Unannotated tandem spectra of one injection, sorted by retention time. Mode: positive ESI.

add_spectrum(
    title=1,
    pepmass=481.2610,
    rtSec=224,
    peaks=[(481.2620,100),(338.1919,8),(466.2371,8),(439.2328,5)]
)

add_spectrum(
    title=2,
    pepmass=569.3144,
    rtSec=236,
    peaks=[(569.3138,100),(303.0155,5),(549.3441,4),(311.1811,3)]
)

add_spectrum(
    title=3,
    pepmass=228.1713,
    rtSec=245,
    peaks=[(228.1714,100),(186.1488,25),(154.1318,18),(140.1412,8),(168.1372,7),(143.1071,6),(121.0932,5),(138.1264,5),(180.9869,5),(109.0997,5),(163.0165,5),(112.1126,5),(209.1522,5),(139.1140,5),(149.0598,4),(186.0356,4),(169.1405,4),(144.0790,4),(210.1542,4),(127.1135,4),(208.9662,4),(112.0747,4),(187.1509,3)]
)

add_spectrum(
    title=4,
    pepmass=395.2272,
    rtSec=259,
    peaks=[(212.1772,100),(170.1546,40),(213.1793,26),(152.1434,16),(393.2153,14),(205.1294,12),(214.1832,10),(144.0745,9),(188.1060,9),(133.0899,9),(276.1511,9),(380.4375,8),(171.1573,8),(129.1543,8),(393.1738,8),(177.1145,7),(384.2494,6),(221.1478,6)]
)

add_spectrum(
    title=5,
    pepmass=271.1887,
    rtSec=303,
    peaks=[(271.1890,100),(251.0921,8),(155.0693,7),(233.1030,7),(161.1306,7),(171.8846,6),(212.0343,6),(203.1005,6),(107.0842,6),(171.1015,6),(269.1691,6),(158.1586,5),(193.0506,5),(253.1163,5),(135.1149,5),(243.0745,5)]
)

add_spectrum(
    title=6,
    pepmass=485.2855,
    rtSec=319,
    peaks=[(261.1089,100),(412.2868,89),(413.2660,72),(467.3251,58),(267.0970,45),(483.2187,44),(297.1026,43),(413.1411,42),(448.3122,42),(485.2848,42),(470.3016,39),(275.1249,38),(261.1768,35),(466.3144,35),(261.1480,33),(368.6829,32),(373.2911,32),(295.2419,32),(337.2610,32),(449.3574,32),(165.0903,31),(259.1624,31),(235.1326,31),(245.1140,31),(379.1932,31),(333.1718,30),(319.2560,30),(431.2960,28),(465.2284,26),(262.1089,25),(277.1088,25),(471.2858,24),(393.1080,24),(219.0954,22),(338.2556,22),(263.1204,22)]
)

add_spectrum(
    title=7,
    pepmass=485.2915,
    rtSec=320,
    peaks=[(261.1121,100),(262.1177,68),(466.3159,53),(413.2612,46),(412.2968,45),(261.0772,32),(467.3111,30),(250.1432,27),(449.3152,27),(106.0777,24),(448.3078,24),(483.1985,24),(337.2494,23),(199.1487,23),(423.2269,22),(255.1059,22),(127.0384,21),(233.1046,18),(395.2525,18),(485.2860,18),(470.2968,18),(357.0943,17),(320.2430,17),(267.0953,17),(432.2938,16),(245.1237,16),(483.2443,16),(225.1638,15),(393.1086,15)]
)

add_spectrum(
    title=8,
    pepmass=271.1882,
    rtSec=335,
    peaks=[(271.1897,100),(235.1321,19),(262.1422,9),(269.1768,9),(253.1355,8),(145.1029,7),(269.1367,7),(146.0748,6),(107.0837,6),(156.0763,6),(161.0850,6),(132.0932,5),(252.1287,5),(182.9346,5),(199.0987,5),(168.9260,4),(251.2114,4),(194.0867,4),(143.0843,3),(255.1465,3)]
)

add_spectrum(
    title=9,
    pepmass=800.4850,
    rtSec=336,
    peaks=[(488.2971,100),(489.3030,53),(490.3015,13),(333.1671,11),(488.3640,10),(335.1794,10),(784.4517,10),(470.2435,10),(690.3604,9),(214.1767,9),(489.4020,9),(488.1012,7),(459.2030,7),(501.2386,6)]
)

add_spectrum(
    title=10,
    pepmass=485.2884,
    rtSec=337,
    peaks=[(412.2844,100),(466.3153,91),(430.2944,76),(337.2494,57),(485.2914,47),(467.3207,38),(413.2895,33),(448.3018,32),(319.2437,29),(227.1417,24),(449.3060,23),(470.2895,19),(201.1595,18),(213.1642,18),(209.1351,17),(158.0807,16),(414.2764,14),(431.2967,14),(476.7884,14),(229.1631,13),(293.2230,13),(320.2413,13),(468.3255,12),(468.2278,12),(471.2894,12),(249.1818,11),(147.1139,11),(261.1158,11),(211.1503,11),(474.2538,9),(266.1749,8),(159.1187,8),(225.1651,8),(105.0744,8),(476.3034,8),(263.1715,8)]
)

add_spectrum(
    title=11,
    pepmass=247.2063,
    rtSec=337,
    peaks=[(247.2068,100),(215.1407,13),(137.0956,12),(128.0290,12),(188.1194,11),(232.1793,11),(245.1571,9),(159.1171,9),(208.1399,8),(222.1252,8),(164.1157,8),(224.1483,8),(168.1014,7),(130.0827,7),(150.1012,6),(175.1097,6),(143.0859,6),(107.0865,6),(131.0852,6),(245.1914,6),(105.0665,6),(136.0866,6),(231.1743,5),(206.1349,5),(245.2249,5)]
)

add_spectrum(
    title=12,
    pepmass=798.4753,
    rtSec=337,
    peaks=[(488.2983,100),(489.3038,34),(490.3020,10),(335.1824,7),(333.1635,5),(412.2864,3),(489.2397,3),(506.3026,3),(491.3098,3),(551.0529,2),(488.1010,2),(337.2601,2),(336.1862,2),(430.2980,2),(470.2801,2),(288.1264,2),(416.7225,2),(466.3128,2)]
)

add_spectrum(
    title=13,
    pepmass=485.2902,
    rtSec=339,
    peaks=[(466.3166,100),(337.2534,66),(412.2849,63),(430.2953,56),(485.2891,48),(448.3056,45),(467.3173,42),(413.2796,40),(319.2444,29),(470.2850,26),(431.3003,25),(209.1335,19),(474.2539,19),(237.1657,18),(449.3089,14),(295.2056,13),(468.3229,13),(320.2476,13),(211.1474,12),(338.2580,12),(452.2783,12),(199.1476,12),(476.2864,11),(229.1632,11),(169.1007,10),(261.1139,10),(213.1647,10),(159.1160,10),(215.1849,10),(251.1857,10),(119.0859,9),(225.1646,9),(105.0743,9),(239.1753,9),(227.1434,8),(414.2747,8)]
)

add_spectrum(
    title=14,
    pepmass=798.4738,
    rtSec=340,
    peaks=[(488.2979,100),(489.2992,17),(466.3114,12),(505.2664,9),(472.2584,9),(490.3075,8),(467.3227,8),(684.7185,7),(412.2740,7),(473.2760,7),(798.4656,6),(782.4348,6),(519.2474,5),(492.2884,5),(784.4551,5)]
)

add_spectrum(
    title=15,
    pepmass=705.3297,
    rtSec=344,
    peaks=[(483.2052,100),(279.0916,54),(297.0998,50),(261.0789,33),(653.2892,29),(393.1136,24),(163.1131,23),(375.1000,23),(484.2068,20),(654.3003,17),(505.1444,16),(357.0945,15),(597.2228,14),(541.1649,11),(262.0847,11),(505.2263,10),(523.1538,9),(467.2172,8),(298.1010,7),(652.3203,7),(463.1352,6),(394.1143,6),(427.1442,6),(233.1607,6),(542.1658,6),(117.0267,5),(374.0640,5),(487.2166,5),(269.0815,5),(311.0864,5),(149.0652,5),(413.1493,5),(485.2114,5),(376.1000,5),(449.1708,4),(431.1650,4)]
)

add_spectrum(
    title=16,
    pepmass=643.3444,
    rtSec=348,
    peaks=[(333.1681,100),(334.1711,24),(335.1815,11),(337.1035,10),(331.1518,5),(414.2452,5),(341.1378,5),(369.2405,5),(233.0846,4),(437.0897,4),(133.1031,4),(311.1905,4),(331.2089,3),(353.1620,3),(237.1115,3),(297.0977,3),(315.1117,3),(250.1809,3),(255.1042,3)]
)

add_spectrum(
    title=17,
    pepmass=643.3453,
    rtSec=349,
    peaks=[(333.1690,100),(334.1691,37),(335.1808,12),(337.1016,11),(325.1656,3),(338.1094,3),(336.1963,3),(337.1620,3),(437.1815,3),(211.8200,3),(313.0820,3),(361.1079,3),(372.1767,3),(481.1790,3),(322.9948,2),(333.2443,2),(294.0437,2),(330.2104,2),(341.1310,2),(597.3102,2),(332.1884,2),(277.1011,2)]
)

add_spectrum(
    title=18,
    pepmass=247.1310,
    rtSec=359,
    peaks=[(247.1284,100),(122.0726,40),(136.0882,36),(119.0888,35),(145.0085,34),(158.1086,33),(245.0816,33),(171.1145,31),(161.1331,30),(164.0188,21),(137.1019,20),(133.0582,20),(166.1602,20),(155.0866,19),(229.1224,19),(245.1196,18),(135.1165,18),(151.1083,17),(107.0827,16),(127.0692,16),(149.0954,15),(175.1108,15),(163.1056,15),(205.0260,15),(109.1009,14),(160.0796,14),(245.2309,14),(163.0197,13),(171.0758,13)]
)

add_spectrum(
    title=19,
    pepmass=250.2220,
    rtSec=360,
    peaks=[(250.2253,100),(149.0989,50),(136.0881,43),(248.2077,41),(164.1233,33),(107.0982,23),(133.0688,21),(186.0222,20),(137.0922,19),(208.9526,19),(140.1016,19),(147.0814,19),(171.1153,17),(248.1460,17),(231.1707,17),(248.2389,16),(138.9609,16),(129.0663,15),(161.1015,15),(178.1242,15),(179.1515,14)]
)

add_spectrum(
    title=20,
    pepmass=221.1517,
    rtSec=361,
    peaks=[(149.0234,100),(177.0567,17),(121.0287,14),(219.1370,13),(150.0247,12),(219.0980,12),(137.0976,10),(219.1739,9),(178.0572,9),(166.0884,8),(135.0800,8),(105.0662,7),(193.0890,7),(153.0672,7),(177.1346,6),(93.0389,6),(201.1235,6),(165.0941,5),(121.0644,5),(179.1070,5),(145.0968,5),(161.0982,5),(205.1650,5),(167.0364,5),(203.0596,4)]
)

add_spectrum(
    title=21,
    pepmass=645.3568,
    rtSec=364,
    peaks=[(335.1842,100),(333.1683,94),(337.1056,39),(334.1718,31),(336.1872,15),(338.1060,10),(295.1906,5),(313.1925,4),(277.1028,4),(297.0976,3),(221.1175,3),(220.1070,3),(337.1895,3),(353.1503,2),(333.3962,2),(629.3152,2),(240.1207,2),(329.1395,2),(126.0229,2),(237.1082,2),(496.1086,2),(239.1632,2),(149.0584,2),(276.9285,2),(251.0880,2)]
)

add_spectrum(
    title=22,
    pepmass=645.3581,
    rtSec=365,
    peaks=[(333.1685,100),(335.1831,63),(337.1039,41),(334.1696,33),(336.1846,11),(338.1090,6),(330.2149,5),(295.1873,5),(643.2520,4),(334.2286,3),(331.1544,3),(266.9231,3),(337.1888,3),(277.1019,3),(317.1740,3),(539.3049,3),(261.1147,3),(457.1059,2),(631.3679,2),(313.2195,2),(161.0777,2),(296.1348,2),(323.2095,2)]
)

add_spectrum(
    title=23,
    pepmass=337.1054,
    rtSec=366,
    peaks=[(337.1057,100),(335.1829,56),(293.1753,8),(335.2955,7),(317.2891,4),(297.9031,4),(317.8505,4),(196.0322,3),(224.0678,3),(220.1096,3),(334.1715,3),(111.0863,3),(249.1482,3),(98.9738,3),(195.0638,3),(335.1178,3),(307.1724,3),(171.0739,3),(279.1548,3),(182.0801,3),(233.1882,2),(165.0942,2),(257.1977,2),(295.1118,2),(294.1786,2)]
)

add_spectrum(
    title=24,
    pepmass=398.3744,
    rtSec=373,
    peaks=[(398.3758,100),(184.1706,39),(198.1885,14),(127.1119,10),(185.1739,7),(199.1884,6),(255.2441,3),(351.1627,3),(227.2119,2),(380.3648,2),(161.0979,2),(247.0924,2),(171.1606,2),(381.3617,2),(338.1049,2),(160.9949,2),(389.7407,2),(189.1263,2),(256.2500,2),(144.1378,2),(279.1208,1),(355.1736,1)]
)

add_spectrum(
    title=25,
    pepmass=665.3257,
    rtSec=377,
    peaks=[(355.1477,100),(299.0878,22),(333.1700,21),(356.1511,21),(645.3179,16),(357.1615,14),(367.1448,13),(353.2220,12),(353.0710,11),(371.1659,11),(663.2465,11),(317.0990,10),(237.1163,10),(297.0896,10),(353.1782,9),(357.2029,9),(209.1541,9),(646.3195,8),(568.2869,8),(374.1643,8),(244.1221,8),(349.1347,8),(278.8581,7),(372.1704,7),(337.1144,7),(353.0435,7),(355.2377,7),(354.2558,7),(271.0837,6),(255.1328,6),(316.1142,5)]
)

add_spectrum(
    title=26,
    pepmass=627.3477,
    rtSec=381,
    peaks=[(337.1058,100),(333.1681,64),(334.1737,24),(317.1716,21),(338.1114,18),(318.1852,15),(315.1586,9),(102.1411,8),(437.9053,8),(321.1312,7),(126.0206,7),(317.2100,6),(317.1197,5),(339.1140,5),(149.0583,5),(625.2608,5)]
)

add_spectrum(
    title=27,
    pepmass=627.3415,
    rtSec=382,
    peaks=[(337.1040,100),(333.1682,77),(315.1584,27),(338.1088,16),(317.1676,14),(334.1706,12),(320.1871,11),(335.1767,9),(123.1172,8),(334.2242,8),(471.1539,8),(336.1430,7),(573.2683,6),(149.0551,6),(501.2077,5)]
)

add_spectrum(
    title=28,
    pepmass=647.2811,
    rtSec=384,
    peaks=[(337.1054,100),(338.1098,15),(333.1660,13),(334.1678,4),(339.1076,3)]
)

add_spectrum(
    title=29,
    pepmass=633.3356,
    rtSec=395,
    peaks=[(337.1056,100),(338.1073,27),(339.1527,10),(339.1125,8),(613.3287,4),(336.1881,4),(311.1822,4),(614.3384,4),(340.1567,4),(301.1041,4),(317.1329,4),(631.2704,3),(474.7527,3),(322.1282,3),(315.1907,3),(317.3721,3),(277.0891,3),(340.2285,3),(304.1230,3),(317.1733,3),(341.1467,3),(251.1360,3),(333.1692,3),(295.1986,3),(323.1134,2),(338.1728,2),(307.1780,2),(335.1780,2),(409.1147,2),(316.1166,2),(475.2494,2),(301.1693,2),(327.1855,2),(337.2285,2),(321.1921,2),(334.1656,2)]
)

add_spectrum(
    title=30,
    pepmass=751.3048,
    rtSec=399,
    peaks=[(437.1946,100),(438.1962,30),(337.1067,14),(439.2027,9),(338.1035,6),(269.9956,3),(749.3065,3),(338.2923,2),(433.2634,2),(437.7273,2)]
)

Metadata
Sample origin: Tunicata
Instrument: Bruker Maxis qTOF
Preparation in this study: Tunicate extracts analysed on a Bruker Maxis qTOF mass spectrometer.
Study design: Extracts of South African tunicates were profiled by LC-MS/MS for molecular networking. The runs are individual collected specimens with no designed comparison.
Setting: South Africa marine collection
Method: Bruker Maxis qTOF
Material: tunicate extract
Study: South African Tunicate Collection
